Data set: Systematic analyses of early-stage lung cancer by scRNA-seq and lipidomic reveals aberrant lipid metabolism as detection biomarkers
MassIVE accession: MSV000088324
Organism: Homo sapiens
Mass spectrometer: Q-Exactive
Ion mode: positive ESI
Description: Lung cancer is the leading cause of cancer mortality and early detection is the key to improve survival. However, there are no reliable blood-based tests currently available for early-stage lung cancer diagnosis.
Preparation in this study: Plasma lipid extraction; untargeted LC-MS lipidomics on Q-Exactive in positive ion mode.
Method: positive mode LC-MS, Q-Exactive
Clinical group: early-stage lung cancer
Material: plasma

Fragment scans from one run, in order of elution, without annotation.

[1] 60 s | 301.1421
strong (>30%): 301.1421
medium (5-30%): 91.9318 102.0921 106.0660
weak (<5%): 89.0602

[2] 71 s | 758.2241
strong (>30%): 73.0477 91.0581 167.0555 184.0741 299.0622 359.0291
medium (5-30%): 149.0455 281.0518 344.9771 503.1064

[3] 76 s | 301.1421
strong (>30%): 301.1420
medium (5-30%): 106.0659
weak (<5%): 91.9304 93.0580 98.9758 102.0919 116.9862 133.0863 234.0292

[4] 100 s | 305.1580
strong (>30%): 305.1577
medium (5-30%): 113.0603 183.0422 229.0030 247.0135
weak (<5%): 83.0499 165.0314 261.0291 289.0243 289.0608

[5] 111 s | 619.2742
strong (>30%): 321.1315
medium (5-30%): 59.0613 322.1351
weak (<5%): 88.1127 102.0920

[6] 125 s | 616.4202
strong (>30%): 202.2172
medium (5-30%): 59.0614 91.9324 202.1234 203.0381 203.2206
weak (<5%): 62.0611 88.1130 89.0601 174.0926

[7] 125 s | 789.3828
strong (>30%): 437.1947
medium (5-30%): 91.9326 375.1772 438.1972
weak (<5%): 73.0293 125.0010 184.0740 454.1582 591.3949 622.4955

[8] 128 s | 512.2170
strong (>30%): 83.0499 195.0422 439.1291 495.1921
medium (5-30%): 113.0004 165.0315 181.0264 189.0316 313.1208 496.1958

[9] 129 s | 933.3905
strong (>30%): 519.1891
medium (5-30%): 437.1940 517.1740 518.1768 520.1930
weak (<5%): 189.0308 219.0396 323.1392 438.1988 487.1630

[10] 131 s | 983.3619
strong (>30%): 487.1628 519.1890
medium (5-30%): 488.1663 517.1738 518.1774 520.1920
weak (<5%): 91.9311 189.0318 323.1373 489.1750

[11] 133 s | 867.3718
strong (>30%): 453.1680
medium (5-30%): 91.9330 331.1313 387.1956 437.1939 454.1713
weak (<5%): 315.3040 438.2041 465.1860 642.2952

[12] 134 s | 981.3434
strong (>30%): 487.1635 517.1740
medium (5-30%): 488.1657 518.1776
weak (<5%): 91.9279 91.9343 219.0407 511.6786 519.1874 578.0874

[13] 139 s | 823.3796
strong (>30%): 437.1947
medium (5-30%): 91.9299 409.1770 438.1992
weak (<5%): 63.0259 303.1215 410.1791 543.8329 552.6077

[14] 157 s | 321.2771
strong (>30%): 209.1513 321.2766
medium (5-30%): 91.9300 195.1395 210.1550 211.0969 305.1333
weak (<5%): 59.0612 139.0731 303.1357

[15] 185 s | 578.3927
strong (>30%): 184.0737
medium (5-30%): 86.0972 125.0001 520.3413
weak (<5%): 59.0613 60.0816 88.1127 104.1075 185.0775 521.3444

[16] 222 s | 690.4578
strong (>30%): 259.1698
medium (5-30%): 203.1073 260.1729
weak (<5%): 57.0707 59.0614 91.9304 188.0838 204.1116 219.1743 673.2748

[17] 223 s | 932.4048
strong (>30%): 83.0499 152.0167 189.0318 245.0941 838.3553 932.4108
medium (5-30%): 158.0966 168.0114 238.0541 568.2155

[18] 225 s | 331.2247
strong (>30%): 331.2253
medium (5-30%): 88.0764 159.0208
weak (<5%): 59.0612 91.9296 102.0925 106.0870 215.0839 288.7388 312.3270

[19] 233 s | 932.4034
strong (>30%): 83.0499 152.0167 189.0317 245.0938 838.3512 932.4067
medium (5-30%): 104.1076 158.0964 168.0119 568.2163

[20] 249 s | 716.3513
strong (>30%): 103.0396 315.1282
medium (5-30%): 316.1318 359.1533 403.1806 716.3539
weak (<5%): 59.0613 73.0292 133.0867 235.1178

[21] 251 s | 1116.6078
strong (>30%): 339.2901 480.3096
medium (5-30%): 91.9272 91.9337 95.0865 340.2932 462.2985 481.3148
weak (<5%): 83.0862 308.2954

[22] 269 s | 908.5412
strong (>30%): 259.1696
medium (5-30%): 203.1071 219.1015 260.1721 555.2224
weak (<5%): 103.0395 163.0395 204.1099 525.1291 755.2818

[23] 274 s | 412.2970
strong (>30%): 59.0613 376.3191 412.2963
medium (5-30%): 91.9324 377.3231
weak (<5%): 74.0975 80.9484 88.1127 296.3007 376.3673

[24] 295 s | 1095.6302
strong (>30%): 427.3040 691.3148
medium (5-30%): 184.0736 428.3074 692.3173
weak (<5%): 91.9298 104.1077

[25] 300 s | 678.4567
strong (>30%): 133.0654 177.0915
medium (5-30%): 59.0613 91.9295 91.9349 184.0739 678.4585
weak (<5%): 104.1076 105.0708 178.0938

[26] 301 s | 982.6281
strong (>30%): 259.1695
medium (5-30%): 184.0740 203.1077 260.1735
weak (<5%): 86.0972 104.1077 188.0837 538.1174 635.3871 727.5859

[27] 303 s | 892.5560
strong (>30%): 163.0392 219.1020 259.1698
medium (5-30%): 91.9311 184.0739 203.1067 219.1754 220.1055 260.1724 892.5515

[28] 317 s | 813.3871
strong (>30%): 441.2028 487.1634 813.3868
medium (5-30%): 86.0972 91.9294 184.0739 313.2057 323.1390 442.2061 631.4944

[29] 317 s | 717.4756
strong (>30%): 319.1943 337.2048 351.2213 355.2165 369.2321 407.1424 675.2674 676.2699 677.2695 681.4982

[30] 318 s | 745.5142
strong (>30%): 59.0613 313.2056 331.2162 415.2375
medium (5-30%): 295.1942 314.2086 369.2320 387.2424 416.2411 699.5118

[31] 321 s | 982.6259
strong (>30%): 259.1697
medium (5-30%): 184.0739 203.1072 219.1022 260.1731
weak (<5%): 163.0392 188.0836 204.1111 219.1743 555.2239

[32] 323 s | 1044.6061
strong (>30%): 184.0739
medium (5-30%): 81.0194 86.0974 91.9300 125.0000 250.1782 266.1723 659.2870 713.5123 1044.5977

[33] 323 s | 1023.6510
strong (>30%): 184.0738 259.1694
medium (5-30%): 86.0970 94.8894 100.0640 125.0002 219.1012 810.4308 949.5734 1023.6389

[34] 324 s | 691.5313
strong (>30%): 691.5294
medium (5-30%): 59.0614
weak (<5%): 88.1131 91.9328 332.9332

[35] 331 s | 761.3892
strong (>30%): 74.0973 512.3323
medium (5-30%): 91.9286 184.0739 448.3683 513.3334
weak (<5%): 59.0613 73.0292 222.1033 354.3179

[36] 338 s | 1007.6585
strong (>30%): 184.0737
medium (5-30%): 86.0971 91.9330 125.0003
weak (<5%): 104.1080 123.8950 184.0491 185.0764 256.9147 259.1699

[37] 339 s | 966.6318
strong (>30%): 259.1697
medium (5-30%): 184.0739 203.1072 260.1730
weak (<5%): 86.0972 175.1122 188.0836 204.1104 637.4101

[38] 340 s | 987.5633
strong (>30%): 987.5625
medium (5-30%): 86.0971 184.0737
weak (<5%): 91.9269 91.9331 109.8429 697.5082 913.5118 914.5103 954.5836

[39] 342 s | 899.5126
strong (>30%): 184.0738 899.5105
medium (5-30%): 86.0972 125.0004
weak (<5%): 91.9302 146.8346 185.0786 371.6855

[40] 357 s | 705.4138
strong (>30%): 59.0613
medium (5-30%): 91.9291 184.0740
weak (<5%): 88.1128 194.0241 351.7044 667.5146

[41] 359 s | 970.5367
strong (>30%): 184.0738
medium (5-30%): 86.0973 125.0002 185.0774 970.5404
weak (<5%): 91.9293 370.9933 522.4016 601.7732 941.6166

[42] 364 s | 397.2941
strong (>30%): 59.0613 397.2933
medium (5-30%): 60.0646 91.9305
weak (<5%): 60.0582 84.0931 88.1128 205.8639 264.1597 281.9081

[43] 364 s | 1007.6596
strong (>30%): 91.9310 184.0740
medium (5-30%): 86.0971 125.0005 185.0769 259.1684 344.0074 933.5807
weak (<5%): 106.9889

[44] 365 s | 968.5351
strong (>30%): 184.0739
medium (5-30%): 86.0972 91.9288 125.0000 185.0778 968.5328
weak (<5%): 91.9351 219.1019 259.1689 260.1740

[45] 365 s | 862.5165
strong (>30%): 184.0738
medium (5-30%): 86.0972 91.9286 125.0004 862.5077
weak (<5%): 60.0816 241.0905 326.9997 530.6133 785.0748

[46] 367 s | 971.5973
strong (>30%): 184.0739 897.5142
medium (5-30%): 86.0973 91.9323 125.0004 185.0773 857.4409 858.4500 896.4957 898.5182

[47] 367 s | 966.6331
strong (>30%): 163.0393 184.0741 219.1021 259.1697
medium (5-30%): 91.9304 163.1121 203.1073 219.1752 220.1058 260.1736

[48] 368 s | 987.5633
strong (>30%): 184.0738 913.4915 914.4894
medium (5-30%): 86.0971 91.9310 125.0008 346.2047 614.2551 714.1385 987.5697

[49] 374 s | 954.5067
strong (>30%): 184.0739
medium (5-30%): 86.0972 125.0003 185.0764 954.5032
weak (<5%): 91.9279 91.9336 219.1752 570.8798 783.2357

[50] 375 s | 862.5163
strong (>30%): 184.0739
medium (5-30%): 86.0972 91.9303 125.0002 862.5190
weak (<5%): 60.0818 73.0294 104.1075 185.0777 555.2936

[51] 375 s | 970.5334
strong (>30%): 184.0738
medium (5-30%): 86.0972 125.0005 185.0772 970.5354
weak (<5%): 91.9328 98.9848 104.1078 897.5065 938.5986

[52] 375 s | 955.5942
strong (>30%): 184.0738
medium (5-30%): 86.0972 125.0004 219.1751 955.5983
weak (<5%): 91.9287 184.0495 185.0775 339.3367 504.8472

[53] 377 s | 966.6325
strong (>30%): 259.1697
medium (5-30%): 184.0739 203.1071 219.1751 260.1728
weak (<5%): 91.9333 161.0963 163.1118 188.0836 219.1022

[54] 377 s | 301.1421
strong (>30%): 301.1422
medium (5-30%): 91.9325 106.0658
weak (<5%): 61.0457 64.0951 102.0919

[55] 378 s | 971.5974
strong (>30%): 184.0739
medium (5-30%): 86.0973 91.9313 125.0003 219.1760 301.1786 369.2036 938.5911 939.5875
weak (<5%): 185.0784

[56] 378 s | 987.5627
strong (>30%): 184.0739 954.5663 987.5659
medium (5-30%): 86.0971 91.9320 955.5604
weak (<5%): 125.0005 240.1649 785.0645 912.4958

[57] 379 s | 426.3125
strong (>30%): 390.3350 426.3122
medium (5-30%): 88.1128 376.3201 391.3380
weak (<5%): 59.0612 71.0863 89.1162 91.9327

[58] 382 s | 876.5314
strong (>30%): 184.0739
medium (5-30%): 86.0972
weak (<5%): 91.9310 125.0001 185.0767 217.8400 270.7661 420.8266 530.0967 534.2922

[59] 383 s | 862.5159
strong (>30%): 184.0738
medium (5-30%): 86.0972 125.0003 862.5154
weak (<5%): 60.0817 71.0737 98.9850 104.1077 185.0774

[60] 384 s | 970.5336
strong (>30%): 184.0739
medium (5-30%): 86.0972 125.0002 185.0777 970.5345
weak (<5%): 71.0738 98.9847 104.1079 897.5106

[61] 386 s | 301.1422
strong (>30%): 301.1419
medium (5-30%): 91.9330 106.0660
weak (<5%): 59.0614 77.1091 89.0606 93.0582 102.0922

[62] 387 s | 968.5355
strong (>30%): 184.0739
medium (5-30%): 86.0972 125.0004 185.0773 259.1691 968.5345
weak (<5%): 71.0738 104.1078 219.1022 260.1730

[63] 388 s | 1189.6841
strong (>30%): 1189.6837
medium (5-30%): 184.0743 911.4655 1161.6840
weak (<5%): 86.0974 91.9318 125.0012 912.4638 986.7744 1162.6993

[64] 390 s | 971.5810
strong (>30%): 184.0739 971.5674
medium (5-30%): 86.0973 125.0004 185.0779 897.5103 898.5201
weak (<5%): 91.9323 219.1758 858.4659

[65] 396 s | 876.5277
strong (>30%): 184.0739
medium (5-30%): 86.0972 91.9332 125.0005 876.5270
weak (<5%): 91.9271 185.0778 203.1069 259.1697 657.5043

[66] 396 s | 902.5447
strong (>30%): 184.0738
medium (5-30%): 86.0972 125.0002 902.5469
weak (<5%): 91.9277 91.9342 104.1073 185.0778

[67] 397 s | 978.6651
strong (>30%): 184.0739
medium (5-30%): 86.0973 125.0004 146.9821 185.0775 259.1698 685.5009 686.5035 978.6649
weak (<5%): 71.0737

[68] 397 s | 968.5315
strong (>30%): 184.0739
medium (5-30%): 86.0973 125.0003 259.1697 260.1731 968.5314
weak (<5%): 71.0737 185.0774 203.1071 219.1022

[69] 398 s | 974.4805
strong (>30%): 184.0739
medium (5-30%): 86.0972 125.0003 185.0774 974.4684
weak (<5%): 71.0739 98.9847 104.1076 683.4833

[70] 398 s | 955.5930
strong (>30%): 184.0738 955.5934
medium (5-30%): 86.0972 125.0002 219.1748 369.2043
weak (<5%): 185.0774 301.1776 677.4046 703.4186

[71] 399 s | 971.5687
strong (>30%): 184.0739 971.5651
medium (5-30%): 86.0973 125.0003 185.0773
weak (<5%): 98.9849 219.1752 897.5120 898.5159 938.5903

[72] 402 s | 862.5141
strong (>30%): 184.0739
medium (5-30%): 86.0972 125.0004 862.5156
weak (<5%): 60.0817 71.0737 91.9291 104.1075 185.0775 826.5350

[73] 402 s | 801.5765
strong (>30%): 323.2258 341.2371 359.2476 443.2687
medium (5-30%): 342.2405 397.2633 415.2742 444.2725
weak (<5%): 681.5377 755.5718

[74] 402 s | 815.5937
strong (>30%): 341.2370 359.2474 457.2845
medium (5-30%): 323.2256 342.2405 397.2634 415.2739 458.2879
weak (<5%): 681.5331 755.5819

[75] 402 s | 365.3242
strong (>30%): 365.3246
medium (5-30%): 99.0636
weak (<5%): 62.9826 63.0425 81.0532 91.9301 291.2874 324.1264 347.3115

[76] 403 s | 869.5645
strong (>30%): 341.2371 359.2474 511.2568
medium (5-30%): 184.0738 323.2254 342.2407 397.2637 415.2752 512.2601
weak (<5%): 360.2494

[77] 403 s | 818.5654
strong (>30%): 341.2371 359.2475 460.2588
medium (5-30%): 323.2256 342.2405 343.2432 360.2515 397.2624 461.2639
weak (<5%): 458.2870

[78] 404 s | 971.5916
strong (>30%): 184.0738 971.5822
medium (5-30%): 86.0972 125.0005 185.0778 613.4193 897.5144 898.5201 915.5222 938.5888

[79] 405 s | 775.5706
strong (>30%): 151.0009 361.2807 399.2963
medium (5-30%): 133.0351 169.0114 343.2701 400.2982 568.4323 568.9302 665.5600

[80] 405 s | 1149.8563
strong (>30%): 341.2371 359.2474 791.5493
medium (5-30%): 323.2260 342.2399 397.2633 415.2740 755.5718 756.5741 792.5509

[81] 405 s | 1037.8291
strong (>30%): 339.2211 341.2368 359.2473 679.5197
medium (5-30%): 184.0739 321.2104 323.2259 340.2237 342.2395 680.5222

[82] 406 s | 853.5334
strong (>30%): 341.2374 495.2308
medium (5-30%): 91.9313 149.0127 184.0734 228.9690 246.9795 323.2269 359.2467 496.2333

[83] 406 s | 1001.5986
strong (>30%): 259.1697 643.2937
medium (5-30%): 86.0973 184.0739 203.1072 260.1730 644.2974
weak (<5%): 125.0001 188.0829 381.2991

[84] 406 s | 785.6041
strong (>30%): 161.0298 361.2807 399.2971 427.2949
medium (5-30%): 133.0349 162.0310 184.0737 400.2990 665.5588 739.5941

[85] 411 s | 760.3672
strong (>30%): 140.0686
medium (5-30%): 74.0973 140.1052 184.0741
weak (<5%): 86.0973 91.9330 125.0003 141.0720 299.0632 643.2913

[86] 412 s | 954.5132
strong (>30%): 184.0738
medium (5-30%): 86.0972 125.0003 954.5136
weak (<5%): 71.0739 91.9323 98.9849 104.1074 185.0779

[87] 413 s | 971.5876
strong (>30%): 184.0739 971.5873
medium (5-30%): 86.0972 125.0003 219.1746 897.5132 898.5140 938.5908 939.5797
weak (<5%): 369.2044

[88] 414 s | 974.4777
strong (>30%): 184.0738
medium (5-30%): 86.0972 125.0001 185.0773 974.4702
weak (<5%): 71.0737 91.9324 98.9847 899.5292 900.5213

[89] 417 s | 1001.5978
strong (>30%): 86.0972 184.0738 643.2949
medium (5-30%): 125.0002 644.2927
weak (<5%): 185.0768 198.0898 744.0092 918.8072 925.5192

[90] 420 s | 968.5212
strong (>30%): 184.0739
medium (5-30%): 86.0973 125.0004 185.0772 259.1710 968.5184
weak (<5%): 91.9296 260.1738 932.5300 933.5367

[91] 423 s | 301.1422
strong (>30%): 301.1420
medium (5-30%): 91.9301
weak (<5%): 57.0707 59.0610 74.8929 80.8727 91.9349 102.0920 106.0655 284.1397

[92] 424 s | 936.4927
strong (>30%): 86.0972 184.0738
medium (5-30%): 125.0001 185.0776 936.4930
weak (<5%): 91.9284 91.9342 395.7987 449.7343 712.3504

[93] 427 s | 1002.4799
strong (>30%): 184.0738
medium (5-30%): 86.0973 91.9303 125.0002 198.0903 1002.4758
weak (<5%): 98.9847 104.1082 185.0767 950.2859

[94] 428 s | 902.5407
strong (>30%): 184.0739
medium (5-30%): 86.0971 125.0004
weak (<5%): 91.9329 185.0764 414.7031 415.3042 600.6916 742.4492 902.5363

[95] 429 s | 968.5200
strong (>30%): 184.0737
medium (5-30%): 86.0972 125.0003 185.0774 259.1707 968.5212
weak (<5%): 91.9319 104.1078 260.1736 931.5400

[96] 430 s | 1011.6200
strong (>30%): 91.9300 184.0737 219.1747 1011.6204
medium (5-30%): 86.0971
weak (<5%): 71.0439 250.0860 268.0824 552.4880 928.4861

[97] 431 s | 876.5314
strong (>30%): 184.0738
medium (5-30%): 86.0972 125.0004 876.5242
weak (<5%): 91.9291 185.0773

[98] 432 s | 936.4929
strong (>30%): 184.0739
medium (5-30%): 86.0972 125.0003 936.4897
weak (<5%): 69.9062 91.9288 185.0772 346.1271 395.0837 617.3145

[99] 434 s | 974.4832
strong (>30%): 184.0737
medium (5-30%): 86.0973 125.0001 185.0774 974.4841
weak (<5%): 71.0736 91.9323 104.1078 334.8929 947.9890

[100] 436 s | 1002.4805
strong (>30%): 86.0972 184.0740
medium (5-30%): 91.9303 125.0001 198.0894 1002.4660
weak (<5%): 104.1077 185.0779 535.5496 964.0063

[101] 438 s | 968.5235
strong (>30%): 184.0739
medium (5-30%): 86.0972 125.0002 185.0775 968.5205
weak (<5%): 91.9318 104.1075 259.1700 260.1729 932.5191

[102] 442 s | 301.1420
strong (>30%): 301.1421
medium (5-30%): 91.9295 106.0657
weak (<5%): 54.0218 95.0080 102.0917 228.9265 276.7556

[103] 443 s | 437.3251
strong (>30%): 102.1284 437.3250
medium (5-30%): 91.9277 91.9337
weak (<5%): 60.0815 71.0865 80.9488 89.0604 325.3712 365.3208

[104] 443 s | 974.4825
strong (>30%): 184.0739
medium (5-30%): 86.0973 91.9312 125.0002 974.4871
weak (<5%): 71.0739 98.9849 104.1075 185.0776 756.8234

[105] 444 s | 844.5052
strong (>30%): 184.0739
medium (5-30%): 86.0971 125.0003
weak (<5%): 60.0817 91.9266 91.9320 97.0449 109.1026 490.9789 844.5083

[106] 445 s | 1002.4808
strong (>30%): 86.0972 184.0738
medium (5-30%): 91.9310 125.0005 198.0897 1002.4727
weak (<5%): 71.0739 185.0774 328.1853 657.2328

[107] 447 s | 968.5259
strong (>30%): 184.0738
medium (5-30%): 86.0973 125.0004 185.0770 968.5209
weak (<5%): 91.9333 98.9849 104.1078 259.1693 932.5387

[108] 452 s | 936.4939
strong (>30%): 184.0738
medium (5-30%): 86.0972 125.0005 185.0773 936.4922
weak (<5%): 71.0738 91.9313 104.1077 878.5319 900.5079

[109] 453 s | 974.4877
strong (>30%): 184.0739
medium (5-30%): 86.0972 91.9283 125.0003 185.0776 974.4792
weak (<5%): 71.0738 87.1007 91.9344 98.9852

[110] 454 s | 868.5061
strong (>30%): 184.0740
medium (5-30%): 86.0974 91.9329 125.0003 868.4998
weak (<5%): 185.0779 351.2811 374.8148 568.6202 604.4611

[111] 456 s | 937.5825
strong (>30%): 184.0739 937.5892
medium (5-30%): 86.0972 91.9305 125.0004 185.0773 219.1748 259.1706
weak (<5%): 203.1078 878.5203

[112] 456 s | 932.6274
strong (>30%): 259.1696
medium (5-30%): 184.0739 203.1069 260.1732
weak (<5%): 86.0972 91.9328 188.0835 259.1479 897.5861

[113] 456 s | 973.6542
strong (>30%): 184.0739
medium (5-30%): 86.0972 91.9336 125.0002 185.0773
weak (<5%): 71.0740 87.1006 91.9271 104.1073 936.4907

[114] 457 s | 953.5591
strong (>30%): 184.0739 953.5531
medium (5-30%): 86.0972 91.9330 125.0003 185.0772
weak (<5%): 71.0738 91.9268 104.1074 274.9785

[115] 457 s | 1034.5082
strong (>30%): 184.0739
medium (5-30%): 86.0972 125.0004 185.0772 1034.5101
weak (<5%): 91.9334 98.9850 202.2132 436.8395 643.4936

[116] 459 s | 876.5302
strong (>30%): 184.0737
medium (5-30%): 86.0972 125.0003 876.5295
weak (<5%): 71.0738 104.1077 185.0773

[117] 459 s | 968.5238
strong (>30%): 184.0739
medium (5-30%): 86.0972 125.0002 968.5265
weak (<5%): 71.0738 91.9322 104.1076 185.0771 259.1701 932.5345

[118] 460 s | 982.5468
strong (>30%): 184.0737
medium (5-30%): 86.0972 125.0002 259.1702 982.5464
weak (<5%): 71.0738 91.9311 98.9847 185.0777 362.2365
